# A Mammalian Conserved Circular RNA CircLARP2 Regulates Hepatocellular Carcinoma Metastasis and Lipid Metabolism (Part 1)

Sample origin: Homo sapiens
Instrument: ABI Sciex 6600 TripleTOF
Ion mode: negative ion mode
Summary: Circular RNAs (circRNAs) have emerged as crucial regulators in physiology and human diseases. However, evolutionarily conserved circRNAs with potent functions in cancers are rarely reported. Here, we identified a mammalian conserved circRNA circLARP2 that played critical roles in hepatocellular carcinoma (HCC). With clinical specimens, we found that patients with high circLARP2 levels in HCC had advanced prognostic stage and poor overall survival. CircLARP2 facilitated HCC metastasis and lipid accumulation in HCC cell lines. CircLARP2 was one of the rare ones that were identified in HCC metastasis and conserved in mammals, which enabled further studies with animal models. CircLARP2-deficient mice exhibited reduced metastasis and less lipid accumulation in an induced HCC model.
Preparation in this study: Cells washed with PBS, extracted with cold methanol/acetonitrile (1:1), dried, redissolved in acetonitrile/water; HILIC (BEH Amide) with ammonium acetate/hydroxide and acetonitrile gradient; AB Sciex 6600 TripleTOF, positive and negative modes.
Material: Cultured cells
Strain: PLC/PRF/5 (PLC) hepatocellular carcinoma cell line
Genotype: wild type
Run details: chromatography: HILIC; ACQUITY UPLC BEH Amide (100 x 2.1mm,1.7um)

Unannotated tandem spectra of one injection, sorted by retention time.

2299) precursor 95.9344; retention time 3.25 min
79.9549 100

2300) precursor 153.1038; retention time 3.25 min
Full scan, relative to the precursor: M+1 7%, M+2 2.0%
94.9226 100

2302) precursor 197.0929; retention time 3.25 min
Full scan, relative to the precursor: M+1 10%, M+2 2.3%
162.8319 100
162.8409 100

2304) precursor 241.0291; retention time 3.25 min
42.0007 50
79.9549 50
92.9262 25
96.9982 25
98.0055 50
100.0034 25
116.9265 25
120.9860 25
128.0330 50
140.0157 50
155.0189 25
165.9957 25
220.0991 100

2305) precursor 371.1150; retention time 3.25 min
59.0139 100
139.0463 100
335.1458 100

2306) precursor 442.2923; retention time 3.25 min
87.0553 20
130.0827 20
152.8902 20
226.2135 40
328.0836 20
406.2390 20
412.2852 100

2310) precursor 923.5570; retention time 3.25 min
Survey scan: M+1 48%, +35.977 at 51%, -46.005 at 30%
283.2671 3
419.2561 7
437.2575 3
745.4702 3
747.4973 38
748.4811 4
832.4930 3
834.5295 100
835.5446 7

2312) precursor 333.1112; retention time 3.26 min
59.0171 34
71.0069 17
71.0164 17
82.0313 17
84.0441 17
97.0425 17
110.0225 34
128.0378 100
142.0481 17
164.0589 17
165.0575 34
198.0620 17
221.8432 17
222.0546 34
222.2389 17
226.0550 17
227.0427 17
227.0618 17
227.1253 17
227.9286 34
229.1287 17
241.0526 17

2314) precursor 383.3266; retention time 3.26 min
142.9774 9
145.0955 46
158.0621 9
195.9734 9
203.0847 9
305.1205 9
339.3337 19
367.1208 9
383.3257 100

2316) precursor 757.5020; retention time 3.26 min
152.9892 3
196.0344 9
214.0418 3
255.2260 100
256.2214 3
383.3202 3
417.2330 9
435.2589 3
452.2663 6
453.2739 3
671.4611 9
699.4481 3
699.4890 6
699.5150 3
757.4997 48

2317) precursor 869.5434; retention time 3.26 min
255.2350 16
267.2323 16
372.9049 16
403.2031 16
403.2482 16
417.2244 16
565.2675 16
671.4429 16
671.4684 32
757.3334 16
757.4378 16
757.5074 100
758.4746 32
758.5056 32

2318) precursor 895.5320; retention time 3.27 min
757.4727 4
757.5036 7
758.4940 7
866.7645 4
869.5094 100
870.4958 7
870.5538 19

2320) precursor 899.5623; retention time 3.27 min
241.0068 1
593.3085 1
869.5591 1
895.4974 1
895.5311 1
895.5647 1
896.7257 1
896.7635 1
897.5422 28
899.5555 100

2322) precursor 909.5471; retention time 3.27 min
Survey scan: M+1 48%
241.0112 1
899.5555 2
906.6665 1
907.5298 7
909.5416 100

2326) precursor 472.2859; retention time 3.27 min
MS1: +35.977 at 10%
74.0233 14
99.0600 43
143.0463 57
177.0412 100

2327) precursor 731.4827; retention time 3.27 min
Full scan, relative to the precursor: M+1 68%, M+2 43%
143.0496 6
152.9857 6
177.0319 19
255.2372 6
391.2285 19
472.2800 6
645.4191 6
673.4505 19
673.4688 6
673.4979 6
731.4795 100

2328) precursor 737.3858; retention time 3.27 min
645.4512 8
673.4688 8
677.2445 8
687.5257 31
687.5699 16
730.9551 8
731.4301 16
731.4719 92
731.4909 31
732.4337 8
732.4907 16
732.5135 16
737.3933 100

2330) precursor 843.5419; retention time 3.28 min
255.2350 8
391.2230 16
409.2324 16
440.2183 8
568.2278 8
695.4588 39
695.4885 16
723.4866 8
731.4871 8
737.3551 8
737.3971 24
782.4408 8
782.4762 49
782.5430 16
783.4709 8
783.5299 8
840.8655 8
843.5324 100

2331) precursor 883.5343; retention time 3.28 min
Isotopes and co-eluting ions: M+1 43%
883.5369 100

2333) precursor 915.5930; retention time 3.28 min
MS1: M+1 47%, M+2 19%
885.5428 100
886.5592 8
915.5860 5

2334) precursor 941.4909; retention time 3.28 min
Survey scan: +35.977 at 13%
298.9738 3
391.0145 3
655.2301 3
655.2553 3
857.5020 6
857.5308 3
883.5369 34
884.5312 7
885.5344 100
886.5299 10
886.6010 3
912.7267 3
915.4329 3
915.4584 4
915.4882 8
915.5860 73
916.5599 4
916.6024 9
916.6407 4
916.6577 3

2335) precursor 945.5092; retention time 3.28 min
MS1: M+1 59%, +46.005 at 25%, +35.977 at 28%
70.9453 2
283.2599 2
300.9573 2
595.3740 2
883.5494 15
884.5061 4
884.5312 4
885.5344 52
886.5299 6
887.5259 20
888.5267 6
915.4797 6
915.4967 4
915.5817 23
916.6109 4
923.5156 4
941.4941 49
941.5717 8
941.6234 4
942.4687 6
942.5075 4
945.4994 100

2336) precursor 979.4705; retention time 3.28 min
92.9276 4
655.2301 4
657.2314 4
883.4993 9
883.5411 9
885.4843 13
885.5261 39
885.5847 13
887.5427 18
915.5647 18
915.6115 9
919.4549 9
919.5060 9
941.4639 30
941.5286 9
942.4903 9
943.4784 61
943.5474 9
944.4843 9
944.5145 9
945.4907 100
946.4977 18

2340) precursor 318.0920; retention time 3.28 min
41.9998 40
74.0220 80
84.0415 20
97.0342 20
99.0558 20
100.0020 40
108.0169 20
111.0581 80
111.0640 40
116.0484 60
142.0682 80
155.0469 20
156.0563 20
156.0844 20
157.0743 20
167.0401 20
167.0583 20
181.0837 40
183.0917 100
197.0705 40
240.1046 40
272.1056 60

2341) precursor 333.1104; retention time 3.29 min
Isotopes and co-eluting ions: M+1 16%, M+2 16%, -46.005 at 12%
46.9937 8
58.0325 8
59.0149 15
74.0233 8
94.9267 8
99.0124 30
100.0006 8
111.0521 8
123.0488 8
123.0628 15
125.0315 8
128.0346 100
142.0531 8
150.0471 8
156.0756 8
164.0607 8
165.0629 15
167.0837 15
183.0898 30
197.0725 15
241.0723 38
258.9230 15

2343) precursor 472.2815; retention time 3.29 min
74.0220 5
92.9276 5
99.0558 5
143.0530 27
146.8628 5
177.0356 100
189.0602 5
196.0402 16
214.0541 5
253.2253 53
254.2235 5
450.2634 11

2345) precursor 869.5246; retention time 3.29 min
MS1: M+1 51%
240.9981 1
283.2623 1
303.2285 1
419.2330 1
420.2607 1
437.2722 1
722.4778 1
723.4677 23
723.4904 16
724.4469 1
724.5112 3
764.4923 1
810.5280 23
811.5043 1
811.5283 3
811.5644 3
866.7395 1
866.7602 1
866.8057 1
869.5175 100

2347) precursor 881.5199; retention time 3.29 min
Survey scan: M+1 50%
869.4802 1
869.5092 2
869.5341 1
871.5283 54
872.5366 4
881.5123 100

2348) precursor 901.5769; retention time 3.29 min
281.2533 2
417.2330 2
579.2808 3
871.5283 32
872.5283 3
881.5165 72
882.5013 7
901.5668 100

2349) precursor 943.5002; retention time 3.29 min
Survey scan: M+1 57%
677.2372 3
871.4868 5
871.5407 6
871.5656 3
881.5123 20
882.4888 3
882.5389 5
883.4826 5
883.5118 5
883.5452 5
885.4843 6
885.5428 45
885.5847 10
886.4965 3
886.5717 5
901.4866 6
901.5836 71
902.5712 12
902.6134 5
925.5578 3
940.5328 3
943.5043 100

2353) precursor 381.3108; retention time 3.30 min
145.0988 100
147.0502 50

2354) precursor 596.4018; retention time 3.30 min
126.0139 2
127.0476 2
130.0858 3
181.0648 3
241.1203 3
268.7989 3
270.7907 2
283.2339 3
293.2603 2
301.9722 3
337.2506 5
355.2695 2
381.3008 3
407.9855 2
465.3010 3
594.5309 2
596.3962 100

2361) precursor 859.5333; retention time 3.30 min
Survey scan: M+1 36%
857.5103 18
859.5236 100

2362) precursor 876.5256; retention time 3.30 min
857.5226 3
859.5277 100
860.5291 5

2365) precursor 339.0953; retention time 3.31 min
95.9369 100
139.9890 8
164.9853 8

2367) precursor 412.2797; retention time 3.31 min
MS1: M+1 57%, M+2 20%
73.0449 25
94.9294 25
127.0508 50
128.0362 25
130.0891 25
140.0838 75
145.0565 50
145.0667 100
146.8645 25
158.0886 75
159.0901 25
166.0591 25
167.0419 25
183.1526 25
184.0722 50
199.1809 25
227.0554 25
266.2111 50
298.2406 25
350.2737 75
368.2847 75
368.3036 50

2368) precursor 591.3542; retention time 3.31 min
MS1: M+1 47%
75.0082 50
127.0492 50
140.0805 100
140.0871 50
145.0582 50
158.0850 100
266.2111 50
350.2684 100
350.2789 50
368.2928 50
412.2738 100

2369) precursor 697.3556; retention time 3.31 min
78.9554 25
152.9909 25
281.2534 25
417.2330 25
419.2532 25
428.9644 25
430.9748 25
545.4892 25
591.3420 100
592.3368 25
695.1588 25

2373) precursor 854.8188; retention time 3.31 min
152.9909 3
253.2052 3
255.2372 6
283.2505 3
389.2189 3
390.2120 3
391.2230 9
391.2424 3
409.2153 3
417.2273 3
419.2474 3
419.2647 3
673.4287 3
673.4688 63
674.4501 3
674.4938 9
732.4756 6
760.4998 100
761.5076 13
767.4596 3
811.5404 3
852.7562 3

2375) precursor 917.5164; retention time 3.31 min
241.0068 4
317.2157 4
673.4615 4
679.2573 4
760.4882 7
829.4227 4
855.4583 7
855.4912 21
855.5159 11
857.4774 4
857.5062 7
857.5638 4
859.4906 4
859.5153 11
859.5483 18
860.5291 11
899.5007 28
899.5428 18
903.4157 7
903.5086 22
903.5762 42
917.5173 100

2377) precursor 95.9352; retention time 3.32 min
79.9600 100

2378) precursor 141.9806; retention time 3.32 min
79.9575 9
97.9291 100

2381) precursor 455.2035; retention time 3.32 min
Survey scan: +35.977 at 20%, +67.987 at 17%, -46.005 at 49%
126.0014 100

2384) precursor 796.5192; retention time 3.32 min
391.2066 20
419.2708 20
435.2563 20
645.4233 20
645.4482 20
659.4457 60
659.4818 40
695.4186 20
695.4594 40
709.4996 100
746.4417 20
746.4955 100
747.4402 20
747.4825 40
796.5243 40

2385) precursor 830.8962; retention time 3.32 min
277.2173 33
417.2506 33
659.4782 33
695.4669 67
709.4659 33
746.4494 33
746.4916 33
746.5146 33
796.4291 100
796.5203 100
796.5362 33
796.5521 33

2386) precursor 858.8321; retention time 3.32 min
78.9618 25
222.9980 17
241.0027 42
255.2374 17
279.2377 17
281.2394 17
297.0360 17
303.2264 17
304.2328 17
305.2434 17
391.2316 34
392.2300 25
553.2688 25
554.2806 34
579.2847 25
602.2687 17
830.4961 17
831.4885 100
855.7632 17
855.8207 17
856.7829 34
856.8158 42

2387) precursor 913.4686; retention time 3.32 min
858.5153 38
859.5284 100

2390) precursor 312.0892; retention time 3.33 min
46.9947 50
103.0474 50
103.0531 50
107.0466 50
119.0511 100
135.0411 50
147.0417 100
147.0520 100
148.0419 50
160.0487 100
164.0680 50
202.0889 100
220.0909 50
227.0725 50
250.0737 50
250.1026 50

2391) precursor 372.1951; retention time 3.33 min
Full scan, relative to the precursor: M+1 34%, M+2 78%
41.9971 50
74.0269 50
220.1639 25
225.1877 25
237.1874 25
264.2068 25
277.1869 75
278.1938 25
294.2238 100
326.1904 25
326.2082 50
338.1986 100
372.2000 25

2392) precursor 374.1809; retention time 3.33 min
88.0428 100
88.0480 33
92.9276 67
96.0114 67
125.0725 33
130.0860 100
157.1308 33
178.0880 67
183.1052 33
217.1263 33
226.0848 33
226.0975 33
261.1165 33
277.1799 33
277.2080 67
294.2046 33
294.2166 67
338.1857 33

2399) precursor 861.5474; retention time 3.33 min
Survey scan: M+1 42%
281.2465 1
847.5374 2
861.5399 100

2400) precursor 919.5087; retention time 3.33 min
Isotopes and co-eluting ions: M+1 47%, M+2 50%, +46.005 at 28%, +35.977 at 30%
861.5441 100
862.5507 6
919.5068 5

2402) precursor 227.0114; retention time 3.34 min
56.9787 67
56.9851 33
57.9769 100
78.9593 33
83.9888 33
92.9263 33
95.0267 33
102.0046 33
113.0379 33
114.0020 33
126.0030 100

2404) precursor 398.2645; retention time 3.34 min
41.9971 8
70.0288 5
73.0425 19
96.0086 32
113.0364 3
114.0185 41
131.0445 18
283.2366 100
284.2378 3
291.2021 7
308.2287 5
340.2225 3
352.2175 5
398.2614 10

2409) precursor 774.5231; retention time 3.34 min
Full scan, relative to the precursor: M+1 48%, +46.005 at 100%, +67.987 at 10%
281.2466 33
405.2234 17
406.2395 17
417.2191 17
417.2392 17
673.4623 17
673.4951 33
673.5133 17
685.4648 50
685.5090 33
687.4971 83
687.5192 33
688.4738 17
699.4934 17
731.1916 17
772.5136 88
772.5566 17
774.5184 100

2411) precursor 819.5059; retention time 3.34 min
152.9963 4
281.2466 4
419.2393 4
439.2288 9
517.2830 4
685.4538 4
687.4971 13
723.4913 34
723.5101 22
724.4780 4
732.4764 4
732.5031 4
733.4731 4
745.1450 4
774.4950 4
774.5223 4
783.4797 9
783.5230 4
810.4249 9
810.5249 86
811.5253 9
819.5025 100

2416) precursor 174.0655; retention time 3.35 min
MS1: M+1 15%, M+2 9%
103.0403 33
129.0432 33
131.0445 33
147.0588 67
157.0358 67
157.0516 33
158.0499 100
172.0442 33

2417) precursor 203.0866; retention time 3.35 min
41.0014 33
43.0177 67
131.0863 33
141.1053 33
142.9171 33
144.8740 100
157.0410 33
158.0499 33

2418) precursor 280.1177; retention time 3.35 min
99.0070 100
116.0727 100
144.8689 100
220.1014 100

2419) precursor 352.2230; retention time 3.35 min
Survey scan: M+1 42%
146.8612 100
265.0709 100
266.0785 100

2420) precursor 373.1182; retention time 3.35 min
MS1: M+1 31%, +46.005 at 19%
59.0129 50
74.0233 50
132.0453 50
278.1939 50
295.2178 100

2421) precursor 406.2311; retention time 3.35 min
87.9716 100
139.0200 100
140.9718 100
406.2310 100

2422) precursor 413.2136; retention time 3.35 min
130.0892 100
144.9704 100
203.0469 100
256.2060 100
